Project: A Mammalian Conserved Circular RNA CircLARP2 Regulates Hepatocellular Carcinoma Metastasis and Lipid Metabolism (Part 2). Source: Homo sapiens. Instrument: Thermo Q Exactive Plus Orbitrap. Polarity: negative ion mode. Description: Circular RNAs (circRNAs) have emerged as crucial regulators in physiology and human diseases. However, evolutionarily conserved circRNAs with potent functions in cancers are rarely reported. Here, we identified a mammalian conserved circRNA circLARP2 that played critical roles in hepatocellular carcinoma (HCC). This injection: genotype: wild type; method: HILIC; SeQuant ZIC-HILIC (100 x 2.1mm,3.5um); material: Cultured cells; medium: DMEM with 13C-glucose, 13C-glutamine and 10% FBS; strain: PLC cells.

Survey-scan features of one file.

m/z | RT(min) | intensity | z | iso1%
304.909 | 0.52 | 8.1e5 | - | -
294.880 | 0.52 | 3.3e5 | 1 | 17
147.921 | 0.53 | 1.9e5 | - | -
130.983 | 0.53 | 1.0e6 | 1 | 13
272.959 | 0.53 | 5.1e5 | 1 | 26
159.979 | 0.53 | 4.2e5 | 1 | 15
275.906 | 0.53 | 3.8e5 | - | -
148.950 | 0.53 | 3.3e5 | 1 | 16
149.937 | 0.53 | 2.9e5 | - | -
307.907 | 0.53 | 1.8e5 | - | -
288.936 | 0.54 | 3.9e5 | 1 | 13
320.886 | 0.54 | 3.8e5 | - | -
174.829 | 0.54 | 3.6e5 | - | -
146.961 | 0.54 | 3.2e5 | - | -
180.862 | 0.54 | 2.4e5 | - | -
276.914 | 0.54 | 2.1e5 | - | -
178.865 | 0.54 | 1.8e5 | - | -
136.872 | 0.54 | 4.3e5 | - | -
154.933 | 0.54 | 2.8e5 | - | -
164.927 | 0.54 | 2.3e5 | - | -
110.943 | 0.54 | 2.0e5 | - | -
156.930 | 0.54 | 1.7e5 | - | -
236.759 | 0.55 | 6.3e5 | - | -
193.926 | 0.55 | 2.0e5 | - | -
242.943 | 0.55 | 4.7e5 | - | -
198.922 | 0.55 | 2.7e5 | - | -
192.929 | 0.55 | 2.0e5 | - | -
200.919 | 0.55 | 1.9e5 | - | -
362.941 | 0.56 | 9.9e5 | - | -
294.953 | 0.56 | 8.8e5 | 1 | 16
402.885 | 0.56 | 5.7e5 | - | -
365.888 | 0.56 | 5.5e5 | - | -
397.889 | 0.56 | 4.2e5 | - | -
430.928 | 0.56 | 3.5e5 | - | -
404.881 | 0.56 | 3.3e5 | - | -
378.918 | 0.56 | 3.0e5 | - | -
498.916 | 0.56 | 2.9e5 | - | -
566.903 | 0.56 | 2.7e5 | - | -
446.905 | 0.56 | 2.6e5 | - | -
334.897 | 0.56 | 2.4e5 | - | -
310.931 | 0.56 | 2.4e5 | - | -
297.900 | 0.56 | 2.4e5 | - | -
439.888 | 0.56 | 2.2e5 | - | -
406.880 | 0.56 | 2.0e5 | - | -
514.893 | 0.56 | 2.0e5 | - | -
329.901 | 0.56 | 1.9e5 | - | -
598.853 | 0.56 | 1.0e6 | - | -
530.865 | 0.56 | 9.9e5 | - | -
666.841 | 0.56 | 9.0e5 | - | -
100.905 | 0.56 | 6.8e5 | - | -
734.828 | 0.56 | 5.6e5 | - | -
401.885 | 0.56 | 5.3e5 | - | -
333.898 | 0.56 | 4.7e5 | - | -
392.895 | 0.56 | 3.7e5 | - | -
371.901 | 0.56 | 3.6e5 | - | -
138.860 | 0.56 | 3.5e5 | - | -
433.875 | 0.56 | 3.2e5 | - | -
198.803 | 0.56 | 2.8e5 | - | -
501.862 | 0.56 | 2.5e5 | - | -
469.872 | 0.56 | 2.4e5 | - | -
196.805 | 0.56 | 2.1e5 | - | -
324.908 | 0.56 | 1.9e5 | - | -
569.850 | 0.56 | 1.7e5 | - | -
102.902 | 0.56 | 3.6e5 | - | -
802.815 | 0.56 | 3.2e5 | - | -
100.904 | 0.56 | 2.9e5 | - | -
403.883 | 0.56 | 1.9e5 | - | -
172.941 | 0.56 | 1.7e5 | - | -
821.840 | 0.57 | 7.1e5 | 1 | 49
897.813 | 0.57 | 6.1e5 | - | -
855.833 | 0.57 | 5.8e5 | 1 | 49
829.827 | 0.57 | 5.7e5 | - | -
691.380 | 0.57 | 5.2e5 | - | -
889.826 | 0.57 | 4.4e5 | 1 | 51
957.815 | 0.57 | 3.8e5 | - | -
923.822 | 0.57 | 3.7e5 | - | -
933.813 | 0.57 | 3.4e5 | - | -
831.834 | 0.57 | 3.3e5 | - | -
788.845 | 0.57 | 3.2e5 | - | -
797.839 | 0.57 | 2.8e5 | - | -
939.795 | 0.57 | 2.3e5 | - | -
335.896 | 0.57 | 2.2e5 | - | -
870.801 | 0.57 | 2.0e5 | - | -
673.834 | 0.57 | 2.0e5 | - | -
968.308 | 0.57 | 1.8e5 | - | -
119.035 | 0.57 | 1.8e5 | - | -
997.324 | 0.57 | 1.1e6 | 2 | 122
843.330 | 0.57 | 6.4e5 | 2 | 99
865.824 | 0.57 | 4.1e5 | - | -
965.802 | 0.57 | 3.3e5 | - | -
796.832 | 0.57 | 2.3e5 | - | -
960.782 | 0.58 | 1.2e6 | - | -
725.375 | 0.58 | 1.1e6 | - | -
918.804 | 0.58 | 1.1e6 | 1 | 36
877.323 | 0.58 | 1.1e6 | 2 | 117
979.304 | 0.58 | 1.1e6 | 2 | 63
733.361 | 0.58 | 9.4e5 | 2 | 86
952.796 | 0.58 | 8.7e5 | - | -
105.936 | 0.58 | 8.5e5 | - | -
986.790 | 0.58 | 8.2e5 | - | -
